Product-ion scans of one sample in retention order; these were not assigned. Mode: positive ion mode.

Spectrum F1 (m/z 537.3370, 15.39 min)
# Ion m/z	RA
537.3394	100
535.3422	1
471.1065	1
429.2842	1
426.7987	1
417.3551	1
408.7863	1
390.2174	1
367.1415	1
363.7848	1
333.9850	1
319.7927	1
299.3094	1
262.8855	1
133.0858	1
120.9862	1
111.1161	1

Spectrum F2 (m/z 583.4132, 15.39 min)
# Ion m/z	RA
583.4160	100
581.3633	65

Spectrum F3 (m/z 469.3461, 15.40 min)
# Ion m/z	RA
469.3495	100
467.3685	93
172.1142	17
133.0854	4
116.0505	8

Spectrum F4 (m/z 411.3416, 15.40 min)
# Ion m/z	RA
411.3438	100
409.2024	4
400.4280	5
375.2553	4
369.2435	4
344.2443	5
338.2461	4
331.3285	6
300.2191	3
298.2305	11
281.0370	5
244.1187	3
228.2219	4
227.2119	4
215.0835	3
200.8705	4
182.0239	3
177.0859	4
142.0831	3
137.1414	4
129.9819	7
97.0670	4

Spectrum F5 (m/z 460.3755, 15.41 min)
# Ion m/z	RA
458.3534	100
458.2734	18
457.3802	4
457.3363	6
351.2151	5
347.1034	4
320.2706	4
302.2472	11
221.0089	3
119.0835	4

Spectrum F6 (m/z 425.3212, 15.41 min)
# Ion m/z	RA
425.3232	74
423.3427	100
353.1713	4
321.2702	4
320.2579	4
318.2405	7
317.2277	4
317.1313	4
315.1150	7
301.1360	13
232.0877	4
189.0158	7
172.1165	6
163.0022	4
151.9680	4
139.1151	6
130.1609	4
129.9854	4
127.1148	5
121.1015	5
119.9589	4
105.0336	4

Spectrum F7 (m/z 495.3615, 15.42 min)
# Ion m/z	RA
495.3649	86
493.3138	100

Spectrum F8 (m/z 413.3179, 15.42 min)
# Ion m/z	RA
413.3218	100
411.4296	3
411.3444	17
395.2209	1
393.3573	1
331.0970	1
313.0624	2
311.2812	2
297.2734	1
281.2518	1
263.9618	1
260.2160	1
247.0764	1
191.0234	1
187.0759	1
155.0644	1
151.9704	1
133.9682	1
129.9841	2
125.1326	1
119.0830	2
116.0539	1

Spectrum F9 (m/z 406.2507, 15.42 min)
# Ion m/z	RA
406.2559	100
404.2120	1
392.3413	1
391.3638	1
391.3237	1
390.2352	1
339.1212	1
337.1003	1
336.2661	1
323.1252	1
320.2534	2
257.2543	1
196.1095	1
149.0213	1
133.0876	1
132.9845	1

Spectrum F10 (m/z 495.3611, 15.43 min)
# Ion m/z	RA
495.3641	100
493.3118	39

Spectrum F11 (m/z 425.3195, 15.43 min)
# Ion m/z	RA
423.3443	100
423.2103	4
389.3007	4
348.9746	4
320.2549	10
318.2314	9
315.1174	19
302.1314	5
301.1375	9
259.0854	5
258.0636	4
203.1358	8
189.0110	5
185.1187	6
175.1295	5
171.0054	7
167.1040	13
127.1109	5
121.1050	4
120.0976	9
119.0840	26
115.0768	4

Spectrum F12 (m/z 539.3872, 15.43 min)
# Ion m/z	RA
539.3897	72
537.4648	3
537.3403	100

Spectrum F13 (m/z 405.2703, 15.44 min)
# Ion m/z	RA
403.3957	18
403.2729	22
403.2302	41
390.2209	15
347.1704	20
338.2557	13
334.1719	21
328.2111	17
294.1687	20
293.1357	50
235.1400	13
232.0952	18
197.1073	17
196.1160	100
184.1098	15
171.0652	20
150.1076	26
142.0593	26
135.0047	27
123.1133	13
120.0916	20
119.0851	49

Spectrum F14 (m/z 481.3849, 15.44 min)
# Ion m/z	RA
481.3886	100
479.3281	4
479.2878	8
461.3251	5
458.3023	4
439.1409	6
423.3516	4
411.3276	4
376.2370	6
308.2266	5
297.0308	4
282.2917	4
261.1199	4
228.2300	5
213.1080	4
200.0600	3
199.0962	4
185.1357	3
183.1198	4
172.1358	4
116.0513	6
100.1096	4

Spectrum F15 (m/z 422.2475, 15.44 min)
# Ion m/z	RA
420.3547	4
420.2701	12
304.1741	6
196.0959	3
180.0331	5
149.0202	4
120.0898	7
119.0851	100

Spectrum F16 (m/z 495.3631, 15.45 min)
# Ion m/z	RA
495.3642	100
493.3138	79

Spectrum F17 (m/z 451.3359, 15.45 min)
# Ion m/z	RA
451.3367	37
449.2888	100

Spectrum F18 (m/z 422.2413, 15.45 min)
# Ion m/z	RA
420.3871	6
420.3539	5
420.2786	19
419.2722	5
363.3577	5
358.9626	4
340.2014	5
336.3231	5
336.2695	6
322.3508	4
321.1434	9
304.1735	9
281.1696	4
280.7168	4
243.0772	4
218.0766	4
196.1148	4
180.0285	4
158.0085	4
149.0208	9
120.0941	4
119.0857	100

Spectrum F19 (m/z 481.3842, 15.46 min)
# Ion m/z	RA
481.3827	100
479.3037	11
479.2442	6
443.2288	9
436.3253	8
404.2036	7
399.1837	7
363.0616	7
337.2266	7
305.1815	7
259.1517	8
246.2430	7
232.0989	7
224.9748	7
173.1049	7
172.1191	19
161.0488	7
151.0365	9
145.1028	9
135.0805	6
129.9859	6
116.0538	24

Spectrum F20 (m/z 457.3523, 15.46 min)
# Ion m/z	RA
457.3494	100
455.3897	2
455.3370	4
455.2096	1
425.3461	1
352.2785	1
320.2915	1
315.1236	1
313.1599	1
309.2297	1
294.2646	1
250.1389	1
247.2047	1
219.9851	1
202.1624	1
190.1133	1
183.0999	1
165.0868	1
161.0773	1
157.1876	1
118.9703	2
100.0778	1

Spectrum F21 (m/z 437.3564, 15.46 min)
# Ion m/z	RA
418.2480	75
397.1988	93
376.2349	66
352.2555	78
332.2259	66
330.1792	72
329.1592	68
299.0372	74
246.9542	69
240.1004	66
231.1503	82
224.1028	66
218.1039	75
186.0141	75
183.1050	76
174.0070	63
170.0160	85
157.1260	71
140.1202	65
107.1100	63
100.0729	82
98.9965	100

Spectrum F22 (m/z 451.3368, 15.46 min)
# Ion m/z	RA
451.3376	75
449.2865	100

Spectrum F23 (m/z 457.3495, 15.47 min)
# Ion m/z	RA
457.3484	100
455.4015	1
455.3613	3
455.2955	1
350.2212	1
332.2539	1
331.1399	1
330.1965	1
320.2509	2
319.2458	1
318.2314	1
315.1207	1
302.2471	1
291.1555	1
289.9308	1
279.8896	1
219.1793	1
189.0095	1
183.0989	2
165.0149	1
135.0756	1
120.0836	1

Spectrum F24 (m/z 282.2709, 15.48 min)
# Ion m/z	RA
265.2523	61
247.2411	60
170.1523	27
156.1382	21
153.1241	27
149.1309	43
142.1220	31
139.1118	25
135.1157	49
128.1059	48
125.0953	31
123.1163	25
121.1019	33
114.0904	69
111.1168	66
111.0818	35
109.1005	45
107.0860	23
100.0754	43
97.1010	100
97.0642	29
95.0849	54

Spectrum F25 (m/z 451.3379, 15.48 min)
# Ion m/z	RA
451.3398	28
449.2861	100

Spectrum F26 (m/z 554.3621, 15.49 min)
# Ion m/z	RA
554.3652	100
552.4669	21
552.4146	17
552.3591	39
551.6271	11
551.4536	12
551.3774	9
551.3304	7
469.3199	7
371.2414	8
360.2214	7
327.2198	9
309.1800	7
298.1041	8
293.9350	8
269.9956	9
223.0723	7
158.9795	11
133.0826	32
132.9921	10
109.0383	7
97.1016	9

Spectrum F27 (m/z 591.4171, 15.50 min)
# Ion m/z	RA
591.4257	36
589.5927	4
589.4269	100
589.2596	4
320.2806	3
133.0850	5

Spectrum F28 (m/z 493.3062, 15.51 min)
# Ion m/z	RA
493.3130	100
491.3328	2
491.2911	1
381.1885	1
230.1069	1
132.9954	1
129.9836	1

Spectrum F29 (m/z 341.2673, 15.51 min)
# Ion m/z	RA
341.2680	100
339.1214	15
297.3336	17
258.2720	11
253.2569	12
166.9844	11
164.1492	12
142.1220	21
140.1153	10
135.1175	20
121.0061	18
116.1161	14
116.0510	10
112.1357	12
111.1148	12
109.0970	10
107.0820	15
100.0748	33
98.1051	14
97.1066	10
97.0671	10
95.0912	22

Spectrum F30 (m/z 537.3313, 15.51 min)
# Ion m/z	RA
537.3390	100
535.3879	1
535.3175	1
429.3163	1
425.2079	1
408.7995	1
397.7948	1
386.1510	1
381.7872	1
363.7940	1
318.7928	1
287.1589	1
172.8602	1
172.1134	1
159.0763	1
156.0789	1
133.0849	1

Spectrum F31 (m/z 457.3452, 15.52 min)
# Ion m/z	RA
457.3482	100
455.3696	3
455.3394	3
455.1912	2
434.4001	1
415.7732	1
401.2263	1
387.2575	1
386.1751	1
382.3745	1
371.2205	1
352.0962	1
350.2570	1
348.2362	1
342.9376	1
324.9310	1
320.2591	2
320.2002	1
302.2419	2
237.1138	1
119.0828	2
118.9694	1

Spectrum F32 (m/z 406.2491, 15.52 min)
# Ion m/z	RA
406.2531	100
404.2501	1
391.2144	1
390.2067	2
336.2672	1
320.2671	1
319.2606	1
309.2494	1
295.1326	1
293.1329	4
292.1411	1
211.1336	1
196.1130	13
173.0847	1
171.0619	2
155.0706	1
149.0281	1
142.0584	1
133.0863	1
119.0850	4
116.0487	1
98.0350	1

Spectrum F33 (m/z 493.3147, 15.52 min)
# Ion m/z	RA
493.3118	100
491.3233	1
320.2523	1
318.2437	1

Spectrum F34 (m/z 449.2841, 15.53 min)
# Ion m/z	RA
449.2862	100
447.2942	1
337.1605	2
336.1534	1
334.2273	1
243.1186	1
215.1296	1
215.0909	1
214.1222	1
199.0911	1
191.0339	1
186.0847	2
185.1697	1
169.0041	1
167.9953	3
156.0908	1
156.0727	1
142.0648	1
127.0396	1

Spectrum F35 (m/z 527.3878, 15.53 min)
# Ion m/z	RA
527.3934	100
525.4017	29
525.3115	5
525.2820	6
509.3202	4
466.3577	19
465.4109	10
465.3589	27
439.2091	4
359.2184	6
336.2572	10
323.1171	5
291.8842	5
291.1259	5
249.9164	6
219.1681	4
219.0620	4
199.1302	4
177.1088	4
176.0556	5
133.0927	5
97.1033	4

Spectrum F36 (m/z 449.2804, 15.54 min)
# Ion m/z	RA
449.2864	100
447.4568	1
447.3898	1
447.3425	2
447.3065	1
447.1977	1
435.3664	1
407.3958	1
407.3413	1
407.2580	1
303.2454	1
177.1122	1
167.9897	2
127.1119	1

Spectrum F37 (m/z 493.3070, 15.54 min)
# Ion m/z	RA
493.3123	100
491.3444	1
491.2825	1
214.1180	1
142.0623	1

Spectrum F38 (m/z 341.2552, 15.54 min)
# Ion m/z	RA
296.3063	30
284.3022	35
161.0071	33
159.1113	30
152.1423	31
140.1532	33
139.1112	33
130.0284	30
125.0890	63
121.0987	65
118.0955	33
111.1182	56
111.0808	68
110.1053	36
109.1003	74
104.0863	38
100.0766	40
98.0989	58
98.0603	28
97.1000	72
97.0630	62
95.0869	100

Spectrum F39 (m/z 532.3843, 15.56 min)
# Ion m/z	RA
530.4813	27
530.4284	59
529.4176	20
424.7956	13
408.7783	15
403.2331	18
363.7839	21
322.2373	13
320.2509	15
278.2277	23
277.2145	86
233.1894	88
209.1194	13
191.1059	14
177.1138	14
165.0897	41
148.0860	13
147.0792	19
143.0871	16
133.0838	100
129.9884	13
121.0653	75

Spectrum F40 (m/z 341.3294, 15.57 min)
# Ion m/z	RA
339.1232	16
257.2629	38
156.0253	16
153.1298	18
136.1196	32
128.1029	17
126.1575	15
123.1122	30
115.9624	22
115.0983	16
114.0911	16
111.1131	49
111.0771	31
110.1016	20
109.0993	18
101.0756	30
100.0773	28
98.1048	39
97.1022	22
97.0622	25
96.0907	40
95.0850	100

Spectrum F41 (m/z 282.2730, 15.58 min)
# Ion m/z	RA
241.2705	13
240.2675	30
135.1201	19
134.0968	30
125.0974	22
123.1150	13
122.1065	14
121.1001	68
114.0893	26
111.1161	26
111.0804	41
110.1036	13
109.0993	45
107.0866	46
105.0704	23
102.0869	14
100.1113	13
100.0750	47
97.1007	100
97.0648	62
96.0864	24
95.0853	97

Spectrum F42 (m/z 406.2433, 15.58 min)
# Ion m/z	RA
404.3687	25
404.2969	26
404.2685	21
404.1976	19
391.3368	31
387.2234	14
363.3069	26
363.2743	17
337.2662	16
321.2692	17
320.2493	47
247.0560	15
236.9868	27
210.0875	100
195.1293	14
158.0123	13
155.0798	17
140.1421	14
133.0848	34
130.0328	16
130.0048	14
129.9833	15

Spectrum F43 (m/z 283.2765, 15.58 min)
# Ion m/z	RA
240.2725	13
149.1339	10
135.1153	27
134.0956	25
123.1184	13
121.1025	43
115.0922	12
114.1255	13
114.0914	34
111.1168	18
111.0799	32
109.1003	34
107.0851	63
105.0699	10
101.0766	9
100.1127	24
100.0767	73
98.1058	15
97.1017	100
97.0654	69
96.0890	18
95.0863	94

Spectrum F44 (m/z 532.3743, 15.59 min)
# Ion m/z	RA
532.3777	47
530.4092	71
529.3957	20
408.7886	10
403.2370	13
359.2306	11
319.2312	14
318.2376	30
280.1251	12
278.2141	24
277.2246	47
276.2354	11
234.1951	26
233.1888	81
211.0971	11
209.1147	11
177.1099	34
165.0880	50
147.0778	36
133.0843	100
121.0629	28
119.0452	16

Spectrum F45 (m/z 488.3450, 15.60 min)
# Ion m/z	RA
486.3872	100
486.2335	12
485.3782	14
449.3976	9
449.3533	14
343.2068	9
316.2313	12
278.2179	8
277.2200	30
276.1949	10
234.2214	7
233.1866	48
211.1082	9
210.1104	66
209.1205	8
191.1075	8
177.1110	7
165.0895	30
147.0802	10
133.0844	43
121.0665	53
95.0878	7

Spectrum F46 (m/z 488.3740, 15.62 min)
# Ion m/z	RA
488.3779	72
486.3840	100
486.2592	13
485.3873	11
464.8703	9
449.3471	11
318.2357	21
278.2329	9
277.2097	30
270.2462	18
233.1924	49
220.1294	8
210.1109	74
209.1184	16
196.0943	12
177.1093	16
174.1269	9
165.0876	28
147.0820	15
133.0854	39
130.0048	10
121.0660	53

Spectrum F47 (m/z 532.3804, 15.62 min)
# Ion m/z	RA
530.4755	22
530.4020	71
530.2894	18
529.3870	11
408.7792	12
403.2510	13
320.2565	9
318.2336	9
278.2607	11
278.2194	16
277.2148	80
234.1868	12
233.1892	90
209.1141	32
178.1125	13
177.1161	20
165.0881	69
149.0954	19
147.0797	19
134.0869	19
133.0841	100
121.0640	38

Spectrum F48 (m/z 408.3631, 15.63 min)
# Ion m/z	RA
406.2538	100
196.1117	11

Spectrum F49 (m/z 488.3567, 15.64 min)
# Ion m/z	RA
488.3565	93
486.4478	24
486.3784	100
486.3294	22
486.2915	14
486.2343	22
486.1818	15
485.3753	16
449.3643	26
306.2195	15
278.2237	16
277.2152	59
270.2346	41
233.1897	43
210.1071	57
209.1147	30
177.1089	20
166.0911	17
165.0995	39
133.0848	47
121.0655	59
119.0888	22

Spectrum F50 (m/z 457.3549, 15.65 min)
# Ion m/z	RA
457.3496	100
455.3862	4
455.3443	2
441.1964	1
355.2083	1
333.1376	1
321.2602	1
320.2665	2
314.1590	1
313.1666	1
268.2989	1
187.0543	1
174.1276	2
174.0095	1
169.0477	1
167.1221	1
146.9989	1
139.1050	1
133.0815	1
119.0847	2
115.9658	1
107.0812	1

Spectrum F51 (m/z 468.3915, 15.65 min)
# Ion m/z	RA
466.3618	9
345.0986	17
314.1091	8
314.0771	9
280.0910	9
279.9007	28
270.2377	17
248.1739	11
245.1272	8
225.0808	8
218.0783	9
208.0740	9
177.1361	8
172.1135	100
170.1131	8
147.1611	14
134.0951	9
133.0855	65
128.1458	9
119.0800	8
116.0541	50
99.1184	13

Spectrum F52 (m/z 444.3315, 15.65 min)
# Ion m/z	RA
444.3318	92
442.3519	100
442.3069	42
428.3124	29
426.1256	25
385.1884	21
360.2456	25
359.2283	29
343.1822	23
342.1696	24
336.2459	23
331.1180	54
315.1331	31
233.1864	47
209.1171	35
189.0089	26
183.0957	24
167.1166	26
165.0877	33
133.1198	27
133.0811	41
116.0479	35

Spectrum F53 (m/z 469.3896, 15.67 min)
# Ion m/z	RA
469.3842	60
467.3694	100
172.1139	23
133.0852	6
127.1472	3
116.0530	11

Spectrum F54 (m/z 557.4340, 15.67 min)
# Ion m/z	RA
557.4368	100
555.4162	44
555.3087	4
555.2657	2
449.3633	2
387.2496	1
309.0570	2
293.0584	1
177.1121	5
174.1512	1
174.1271	4
169.1914	2
133.0853	10
117.0917	3
99.1163	2

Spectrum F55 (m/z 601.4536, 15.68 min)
# Ion m/z	RA
601.4623	100
599.4513	23
518.3452	2
385.1429	2
331.1346	2
318.2346	3
304.2165	2
177.1066	3
174.1314	2
167.1115	2
133.0818	3
131.0741	2

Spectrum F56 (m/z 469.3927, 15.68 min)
# Ion m/z	RA
467.3710	100
177.1142	4
172.1140	31
133.0836	6
116.0517	19

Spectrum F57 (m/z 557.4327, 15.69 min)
# Ion m/z	RA
557.4357	100
555.4307	11
555.3047	1
542.4197	1
473.4099	1
473.3516	1
461.1735	1
449.2903	1
343.1783	1
323.1425	1
319.2301	1
257.2569	2
177.1239	1
177.0939	1
174.1226	1
169.2173	1
169.1916	1
133.1043	3
133.0851	4
132.9915	1
129.9815	1
113.1327	1

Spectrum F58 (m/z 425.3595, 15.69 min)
# Ion m/z	RA
425.3607	100
423.3463	24
423.2227	4
358.1779	4
355.2581	3
318.2469	5
315.1340	4
309.2786	3
308.1994	3
304.1407	3
301.0633	4
233.9285	3
189.1253	3
189.0134	7
170.0183	3
167.1173	4
139.1069	3
135.1044	3
133.0861	10
130.1632	5
129.9930	3
113.1332	3

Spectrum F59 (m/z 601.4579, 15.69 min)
# Ion m/z	RA
601.4630	100
599.4609	9
560.0685	2
533.2911	2
526.3308	2
365.0192	2
360.1908	3
332.2600	2
316.2090	2
300.0654	2
269.0546	2
263.2196	2
260.0864	2
258.1377	2
247.8848	2
217.0340	2
199.0777	3
169.1859	2
149.0117	2
133.0857	2
129.9825	2
116.0769	2

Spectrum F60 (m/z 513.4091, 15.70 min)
# Ion m/z	RA
513.4085	100
511.3924	9
133.0853	1

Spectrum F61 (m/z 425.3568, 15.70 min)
# Ion m/z	RA
425.3562	100
423.4399	2
423.3351	10
341.2714	1
320.2644	2
319.2357	2
318.2394	8
315.1364	1
301.1559	2
247.8576	2
233.1959	2
211.9270	2
208.0154	2
189.0062	2
185.1196	6
180.1892	1
167.1025	3
133.0962	3
132.0888	2
120.9817	2
107.0772	2
105.0675	2

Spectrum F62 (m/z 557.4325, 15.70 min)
# Ion m/z	RA
557.4367	100
555.5494	1
555.4247	8
555.3063	1
555.2521	1
509.2671	1
371.2371	1
348.3952	1
334.3004	1
302.1433	1
184.0215	1
177.1193	1
175.1429	1
175.1290	1
174.1268	2
171.1441	1
134.0908	1
133.0841	3
127.1428	1
117.9597	1
113.1268	1
97.1022	1

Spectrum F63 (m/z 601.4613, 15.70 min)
# Ion m/z	RA
601.4655	100
599.4566	17
599.3149	3
599.2776	4
531.2533	3
519.3345	3
517.3590	3
505.3203	4
457.3388	3
456.1977	3
429.2173	3
403.2216	2
374.3551	2
367.0570	3
344.1093	4
335.2412	2
328.0516	3
301.0210	3
277.2137	2
239.0168	2
149.0270	3
133.0887	5

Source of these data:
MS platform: compact
Run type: blank
Method: LC-MS/MS, Bruker compact
Title: 20200304 WT laeA P.solitum extracts
